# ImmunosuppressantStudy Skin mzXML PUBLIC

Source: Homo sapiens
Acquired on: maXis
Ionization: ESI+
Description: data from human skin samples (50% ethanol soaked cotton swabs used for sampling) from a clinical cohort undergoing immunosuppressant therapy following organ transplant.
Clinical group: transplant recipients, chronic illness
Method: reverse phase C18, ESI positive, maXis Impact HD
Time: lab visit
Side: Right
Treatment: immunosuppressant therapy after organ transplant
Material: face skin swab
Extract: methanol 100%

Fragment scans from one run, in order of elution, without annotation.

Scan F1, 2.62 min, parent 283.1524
strong (>30%): 108.0444 156.0102
medium (5-30%): 92.0509 93.0330 93.0535 97.0312 99.0435 102.0447 104.0520 105.0724 107.0843 109.0676 110.0598 119.0875 121.0405 130.0181 134.0699 135.1095 137.0936 139.0417 145.0664 147.0515 154.0594 155.1217 155.9512 158.0096 165.0530 167.0798 181.1276 203.0642 217.0197 223.1409 242.1113 265.1414 267.1541 283.1514

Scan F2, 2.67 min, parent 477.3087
strong (>30%): 89.0606 99.0137 122.0524 133.0855 134.0800 135.0492 137.0593 155.0967 159.0801 175.0370 175.1085 177.1113 181.0492 200.1042 209.1391 210.0645 216.1227 221.0454 225.0923 235.1312 236.0696 237.0798 239.1085 251.1215 265.0747 267.1588 271.0762 279.1339 295.1198 296.1334 297.1108 371.2316 387.1769 415.2522 467.6679 475.2753

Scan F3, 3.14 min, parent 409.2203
strong (>30%): 409.2202
medium (5-30%): 95.0494 95.0883 115.0561 123.0798 137.0616 143.0679 146.0657 147.0445 151.1184 159.0765 161.0666 170.1236 171.1235 182.0613 189.1393 190.0935 196.0841 218.0974 232.1451 240.1149 249.1269 251.1286 257.1225 305.9146 306.1479 359.1802 381.1992 381.6987 382.2047 389.1543 389.1886 391.2122 393.2318 406.7189 407.1992

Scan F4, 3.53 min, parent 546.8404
strong (>30%): 89.0614 133.0853 177.1118
medium (5-30%): 80.0557 87.0459 90.0656 123.0465 124.0814 131.0710 135.0834 137.0723 139.0801 151.0378 153.0901 165.0904 167.1063 174.0709 175.1445 181.0483 183.1019 184.1064 187.1134 193.0882 221.1363 223.1328 229.1207 239.1538 245.1151 247.1344 251.1214 253.1695 265.1665 283.1757 375.2020 545.2021 545.2740

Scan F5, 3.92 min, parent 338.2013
strong (>30%): 74.9305 85.0618 119.0938 120.0825 125.0932 134.0258 161.0932 169.1077 170.1017 175.0786 195.1011 263.1262 319.1848 336.1835 338.2007
medium (5-30%): 111.0447 111.0779 131.0865 171.0754 209.1360 265.1036 277.1817 284.1863 312.1209 320.1964

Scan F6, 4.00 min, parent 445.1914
strong (>30%): 105.0660 109.1001 111.1152 119.0700 123.0436 133.1004 135.0773 139.0744 143.1078 146.1067 147.0809 149.0956 151.0781 154.0914 155.1078 157.0671 161.0972 163.0582 168.1140 171.1155 177.0554 181.0909 181.1231 183.1000 185.1273 193.0815 201.1191 215.0674 229.1148 241.0772 251.1268 276.1281 357.2323 358.2493 389.2087 391.2511

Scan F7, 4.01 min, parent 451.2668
strong (>30%): 335.1818 393.2248 449.2494 451.2653
medium (5-30%): 93.0717 97.1024 107.0846 119.0872 125.0967 143.1061 165.0850 189.1134 195.0957 203.1463 227.1284 245.1073 249.1444 251.1244 251.1560 279.1544 309.1664 325.1633 336.1862 349.1988 375.2161 377.1932 394.2271 431.2307 433.2516 448.2944
weak (<5%): 137.0611 194.1178 225.1180 311.1932 317.1574 338.1884

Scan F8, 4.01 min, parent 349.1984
strong (>30%): 349.1975
medium (5-30%): 81.0620 105.0722 109.1049 119.0841 125.0651 149.0946 151.1466 159.1178 179.0909 185.1266 251.1256 263.0812 331.1891 347.1819
weak (<5%): 93.0737 107.0873 108.0922 123.0401 131.0966 135.0816 151.0732 156.0978 157.0996 188.1109 200.0164 209.1195 211.0702 219.1056 237.1356 249.1089 249.1521 252.1314 257.1593 265.0844 275.1082

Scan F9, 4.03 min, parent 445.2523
strong (>30%): 95.0857 99.0439 107.0484 107.0878 121.0630 123.0423 123.0798 125.0959 127.1112 131.0866 135.0805 147.0826 147.1160 149.0985 151.1053 153.0893 159.1207 161.0960 163.0759 167.0761 167.1071 183.1036 205.1227 209.1571 211.1431 219.1389 227.1288 243.1203 245.1367 251.1741 261.1074 263.0784 282.1242 289.1760 392.2558 411.1902

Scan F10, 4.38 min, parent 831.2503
strong (>30%): 89.0608 131.0688 133.0860 177.1130
medium (5-30%): 80.0558 87.0453 102.0702 113.0607 115.0752 117.0922 134.0899 146.0947 155.0719 155.0992 159.1047 166.0892 181.0526 199.0890 209.1507 219.1243 221.1390 239.1487 243.1237 265.1585 283.1760 284.1814 327.1974 331.1735 372.6990 421.1681 479.2432 493.2652 621.7496 625.3450 701.3908 829.0431

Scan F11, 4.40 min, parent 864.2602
strong (>30%): 133.0855 177.1122
medium (5-30%): 87.0425 89.0577 90.0658 102.0697 115.0790 117.0900 124.0790 131.0725 137.0589 161.1141 175.0928 189.0197 191.0677 207.0658 210.1129 215.0212 219.1077 221.1338 223.1534 245.1361 254.1472 265.1585 283.1705 327.1960 419.2248 424.2304 437.2284 462.2015 481.2663 510.2845 536.6158 651.1516 729.9784 749.7928

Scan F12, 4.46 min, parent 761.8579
strong (>30%): 89.0595 133.0854 177.1121
medium (5-30%): 80.0560 87.0452 102.0694 113.0591 115.0746 117.0901 124.0796 131.0691 134.0856 139.0512 142.0875 144.0796 155.0988 159.1004 175.0942 195.1221 199.1223 219.1203 221.1368 239.1463 243.1225 245.1349 254.1356 265.1649 283.1746 287.1422 327.2006 353.2151 371.2245 391.1885 419.2190 437.2338 727.3903

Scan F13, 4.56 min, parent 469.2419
strong (>30%): 469.2393
medium (5-30%): 89.0645 95.0875 109.1079 121.0382 125.0997 131.0889 133.0847 136.0671 137.0375 139.0834 147.0808 151.1099 153.0919 158.1096 163.1116 163.1498 165.1283 166.0830 177.1110 179.1096 183.1015 194.1207 197.1168 209.1507 223.0664 225.1114 227.1263 277.0976 277.1407 291.1309 351.1805 466.2423 466.2756 467.2234 467.2993

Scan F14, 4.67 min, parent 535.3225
strong (>30%): 309.1690 419.2380 533.3067 535.3226
medium (5-30%): 89.0942 102.0688 109.0676 134.0791 137.0976 144.0774 151.0734 163.0736 163.1103 184.0732 193.1247 201.0851 205.0824 225.1164 231.1814 249.1419 259.1235 291.1548 317.1676 319.1570 324.1660 327.1380 333.2021 335.1824 335.2174 393.2291 420.2500 421.4626 477.2837 478.2908 489.3083 518.3035

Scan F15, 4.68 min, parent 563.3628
strong (>30%): 561.3423 563.3625
medium (5-30%): 111.0744 117.0922 124.0778 125.0993 133.0855 145.0289 149.0558 167.0718 173.0951 177.0523 189.0971 189.1152 201.1334 205.1182 208.0750 209.0788 219.0948 221.1554 233.1554 251.1280 269.1727 277.1727 283.1873 295.1480 337.1903 391.2632 419.2458 421.2582 437.2356 447.2608 447.2869 505.3068 545.3400 561.2475

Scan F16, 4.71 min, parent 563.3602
strong (>30%): 563.3568
medium (5-30%): 93.0687 104.1088 109.1017 123.0464 125.0960 131.0889 133.0872 135.0630 155.1066 177.0521 203.1425 207.1381 209.1522 213.1125 227.1256 229.1438 251.0574 265.1140 279.1024 302.1782 317.1687 349.1655 367.3205 377.1849 379.2050 391.2100 417.2169 419.2358 447.2667 503.2964 505.3124 547.3568 560.3235 561.2551 561.3406

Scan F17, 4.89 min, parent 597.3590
strong (>30%): 597.3602
medium (5-30%): 107.0865 122.0789 137.1378 155.1067 175.0929 184.0806 193.1221 211.0957 223.0961 227.1247 243.1410 245.1412 289.1635 309.1724 321.6680 373.2528 397.2232 409.2561 410.1854 423.2047 479.2672 579.3455 594.3614 595.2678 595.3487
weak (<5%): 99.0415 121.0294 126.1007 149.1368 165.0580 191.1021 209.1170 215.1227 351.2156 409.1774

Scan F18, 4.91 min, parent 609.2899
strong (>30%): 609.2870
medium (5-30%): 109.0995 133.0853 144.0966 148.1261 149.0607 157.0848 184.0715 197.0782 207.1063 209.0800 228.1312 249.0769 251.1240 265.1269 281.1802 294.1357 309.1698 315.1936 335.2269 351.1410 421.1859 423.1989 424.2077 433.2489 435.1997 436.1991 437.2433 449.2863 577.3832 593.3335 606.3373 606.4077 607.3290 607.3709 607.4343

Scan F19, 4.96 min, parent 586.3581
strong (>30%): 395.2074 583.3077 584.3100
medium (5-30%): 97.1008 105.0680 107.0821 108.9801 125.0953 141.0906 153.0942 167.1084 181.1192 183.1004 189.1160 193.1201 197.0801 207.1622 211.0923 227.1249 282.1857 329.2047 395.1613 396.2057 397.2146 399.2306 399.3000 403.2893 409.2215 413.2252 423.1979 424.1945 434.2767 438.2102 450.7774 555.3121 583.2594

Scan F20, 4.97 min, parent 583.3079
strong (>30%): 583.3077
medium (5-30%): 123.0473 125.0963 143.1101 145.1001 151.0779 165.0900 183.1010 184.0738 189.1104 211.0931 223.1361 227.1308 245.1415 247.1643 309.1623 395.1999 396.2061 409.2200 423.2003 435.2691 437.2123 581.3229
weak (<5%): 79.0557 91.0540 107.0491 107.0905 117.0813 125.0673 158.0756 161.0983 291.1009 305.1432 341.1628 402.1183 443.2451

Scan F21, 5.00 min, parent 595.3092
strong (>30%): 407.2016 409.2222 593.3400 595.3157
medium (5-30%): 123.0452 123.0782 125.0936 161.0960 171.0313 183.1010 193.1164 196.0788 209.0784 209.1126 227.1281 237.1233 276.1997 289.1449 293.1701 306.1918 335.1733 351.2136 353.1906 378.2089 381.1386 387.2284 405.2199 409.1929 410.2232 423.2100 435.2011 437.2054 439.2294 561.3301 592.3240 593.2785

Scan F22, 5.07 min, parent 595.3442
strong (>30%): 595.3447
medium (5-30%): 109.0613 123.0783 125.0957 133.1077 135.1173 143.1051 147.1137 151.1156 153.0895 189.1080 195.1100 207.1373 221.1157 227.1287 229.1344 245.1367 249.1116 252.1271 261.1159 267.1592 277.1430 324.1719 325.1585 331.2317 334.2067 351.2110 352.2096 401.1492 407.2421 409.1881 481.2758 495.2616 557.3527 593.2922 593.3308

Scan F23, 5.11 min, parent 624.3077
strong (>30%): 622.0287
medium (5-30%): 209.0780 211.0923 393.9736 435.2021 436.2005 437.2149 475.9934 540.0070 621.9622 622.3508 624.3073
weak (<5%): 210.0811 227.1271 413.9749 435.2779 438.2164 477.9925 558.0206 621.3013

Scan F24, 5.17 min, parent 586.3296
strong (>30%): 189.1113 227.1272 383.2053
medium (5-30%): 91.0565 97.0682 97.1000 105.0374 105.0557 121.1038 123.0820 125.0969 133.0991 139.0766 153.0913 157.0830 171.1032 175.0865 186.1494 191.1026 193.1229 209.1159 213.1105 231.1179 241.1408 245.1403 258.1655 261.1871 273.1792 289.1420 359.1888 381.2331 397.2155 401.2176 415.2303 553.2975 584.3042

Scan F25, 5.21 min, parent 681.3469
strong (>30%): 679.4492 681.3447
medium (5-30%): 81.0728 107.0826 121.0995 127.0776 138.0698 155.1109 161.0984 167.1068 175.1105 181.0819 191.1412 197.1540 201.0429 218.1622 227.1272 228.1347 237.1488 267.1188 281.1721 293.2141 317.2083 324.1945 348.1766 351.1838 369.1918 409.2130 415.2288 437.2082 493.2396 494.2456 521.3140 533.3246 642.2349 679.3449

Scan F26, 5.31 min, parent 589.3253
strong (>30%): 125.0963 189.1112 227.1265 397.2232
medium (5-30%): 95.0844 97.1025 126.0985 135.0798 137.0578 139.1131 153.0912 157.1172 171.1021 185.1171 203.1280 209.1169 228.1322 241.1396 245.1388 289.1424 291.1937 303.1416 309.2051 367.2048 369.2323 383.2472 385.2116 387.2385 401.2165 401.2498 405.2298 415.2307 429.2461 571.3464 587.3713 589.3334

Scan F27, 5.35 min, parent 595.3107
strong (>30%): 407.2039 595.3093
medium (5-30%): 89.0615 95.0868 125.0578 125.0943 133.1030 136.0903 149.0630 151.0829 167.1059 168.1140 170.1055 177.0880 193.1293 194.0873 207.1413 212.1059 227.1279 228.1296 233.1323 259.1693 269.1378 279.1579 281.1394 283.1525 291.1567 293.1697 303.1588 337.1015 368.1903 437.2102 527.3763 557.3535 593.2756 593.3306

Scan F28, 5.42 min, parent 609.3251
strong (>30%): 609.3234
medium (5-30%): 93.0699 99.0435 101.0293 125.0977 131.0936 135.0823 149.0966 161.0809 163.0787 169.1071 187.1146 209.1133 210.0790 213.1169 225.1533 227.1281 231.1512 239.1457 259.1632 263.0793 267.1118 267.1623 273.1801 332.1820 383.2119 401.2568 404.2543 407.2026 421.2175 423.2042 424.2003 437.2068 606.4237 607.3085 607.3584

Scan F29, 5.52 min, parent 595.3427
strong (>30%): 595.3442
medium (5-30%): 99.0434 119.0883 125.0949 130.0785 137.0538 141.1270 154.0964 167.1065 175.1438 177.1201 184.1092 194.0846 209.1134 221.1165 222.1245 227.1271 249.1144 271.1382 291.1649 293.1953 314.1371 359.2059 371.2049 377.2223 395.2042 405.2133 405.2727 407.2355 408.2438 409.2190 435.2354 436.2922 449.2570 592.3400 593.3254

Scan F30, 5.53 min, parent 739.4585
strong (>30%): 739.4598
medium (5-30%): 93.0698 125.0963 137.0934 143.1073 153.0944 165.0930 165.1249 171.1042 173.0934 207.0593 227.1299 228.1296 229.1541 247.0922 279.1534 287.1588 291.1920 331.2279 335.2194 352.2387 353.2303 363.2141 391.2237 409.2225 411.2308 523.2892 535.3212 537.3517 550.3225 551.3608 552.3604 579.3546 736.4227 737.4174 737.4813

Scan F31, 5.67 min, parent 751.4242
strong (>30%): 751.4225
medium (5-30%): 121.0995 125.0982 135.1163 189.1103 193.1251 197.1204 211.0961 213.1100 214.1190 227.1256 229.1368 245.1427 265.1410 289.1396 321.1717 323.1526 329.2158 351.2119 359.1795 381.1926 401.2192 423.1979 425.2187 443.2145 529.3052 537.3470 539.3242 562.3057 564.3099 565.3455 577.3004 579.3188 736.4349 748.4399 749.4023

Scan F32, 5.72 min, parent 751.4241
strong (>30%): 749.4083 751.4190
medium (5-30%): 127.0742 147.0809 147.1182 180.1041 189.1081 202.9648 213.1103 227.1290 233.1021 251.2028 253.1436 275.1816 291.1969 337.1657 344.1382 353.2292 365.1936 367.1721 367.2124 391.2514 393.2195 420.2615 423.2020 437.2173 438.2348 467.2029 473.2317 537.3386 565.3395 571.3272 591.3368 734.3926 748.4081 748.4450

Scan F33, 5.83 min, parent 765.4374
strong (>30%): 765.4364
medium (5-30%): 184.0706 211.0944 227.1282 283.0239 351.2144 411.2512 416.2376 437.2115 453.2422 577.3312 578.3428 579.3503 749.4308 763.4240
weak (<5%): 97.0598 191.1099 195.1376 203.0528 205.0840 211.1340 225.1533 265.1398 333.0972 349.2068 397.2141 421.2212 437.2696 521.3584 569.2843 665.3636 691.4164 747.3800 750.4606 762.4308 763.3174

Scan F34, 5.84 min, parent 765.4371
strong (>30%): 765.4384
medium (5-30%): 107.0864 123.1153 125.0996 171.1201 193.1205 211.0906 213.1092 227.1287 351.2132 398.2229 437.2189 438.2133 467.2034 577.3339 580.3336 762.4142 763.4246
weak (<5%): 133.0842 151.1314 177.0873 189.1062 279.1568 290.1838 293.1893 293.2142 351.1875 399.2387 415.2338 416.2276 462.9174 512.2803 539.3528 575.3168 578.3410 579.3629

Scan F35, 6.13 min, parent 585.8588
strong (>30%): 227.2001 228.2033 585.8552
medium (5-30%): 87.0450 89.0625 97.0637 97.1073 119.0831 133.0889 134.0860 134.1067 146.1044 153.0958 153.1265 158.1072 173.1305 189.1146 215.1352 223.1676 227.1296 231.1088 235.0917 251.1997 263.0924 274.2014 277.1872 294.0947 317.2098 328.2411 387.1655 388.1850 395.2717 435.2416 510.3349 583.3056 584.3275

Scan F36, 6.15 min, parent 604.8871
strong (>30%): 227.2005
medium (5-30%): 89.0648 99.1149 109.1077 125.0957 133.0872 139.1085 142.1026 153.0908 171.0983 171.1229 177.1149 179.1017 189.1112 203.1266 213.1964 221.1344 227.1280 228.2022 231.1754 233.1173 236.1249 241.1578 247.1352 291.1570 299.2397 303.2075 330.2104 335.1977 355.2615 398.2320 414.2695 505.3087 603.3430 603.3834 604.8834

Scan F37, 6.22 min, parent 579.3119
strong (>30%): 579.3130
medium (5-30%): 145.1022 171.1019 172.1169 191.1053 209.0779 210.1194 211.0904 220.1344 227.1262 293.2174 301.1398 302.1446 305.1249 331.2422 335.1816 391.2077 392.2033 393.2210 435.2059 437.2097 519.3287 571.3458 576.3294 577.3308
weak (<5%): 100.0727 133.0843 135.1140 163.1063 175.1130 205.0154 275.1946 293.2754 307.1977 406.7603 487.2661

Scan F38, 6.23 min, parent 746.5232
strong (>30%): 227.1254 227.2004
medium (5-30%): 89.0609 121.0644 133.0856 139.1083 147.1180 151.1137 167.1497 171.1006 177.1115 189.1130 195.1001 215.1263 221.1446 228.1311 228.1984 245.1411 255.2322 279.1832 289.1633 359.2163 366.2108 370.2306 371.2340 383.1631 401.2135 415.2306 435.2214 463.7786 473.2615 521.3367 577.3209 710.4097 730.3890 743.4366

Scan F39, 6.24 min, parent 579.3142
strong (>30%): 391.2097 579.3134
medium (5-30%): 133.0879 171.1046 353.1925 369.2249 576.3195 577.3333
weak (<5%): 87.0418 121.1032 124.0850 157.0856 161.1321 181.1232 184.0741 185.1320 187.1480 189.1073 205.1272 212.0580 220.2231 230.1564 245.1808 265.1883 293.1698 295.1918 301.1430 305.2254 309.2746 331.1445 335.1857 336.1850 357.2347 365.2702 575.2213 576.3808

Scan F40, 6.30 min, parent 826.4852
strong (>30%): 227.1270 245.1379 313.2723 483.3662
medium (5-30%): 125.0974 133.0864 171.0997 189.1116 228.1319 229.1418 246.1418 314.2736 483.3021 484.3691 485.3734
weak (<5%): 89.0624 177.1145
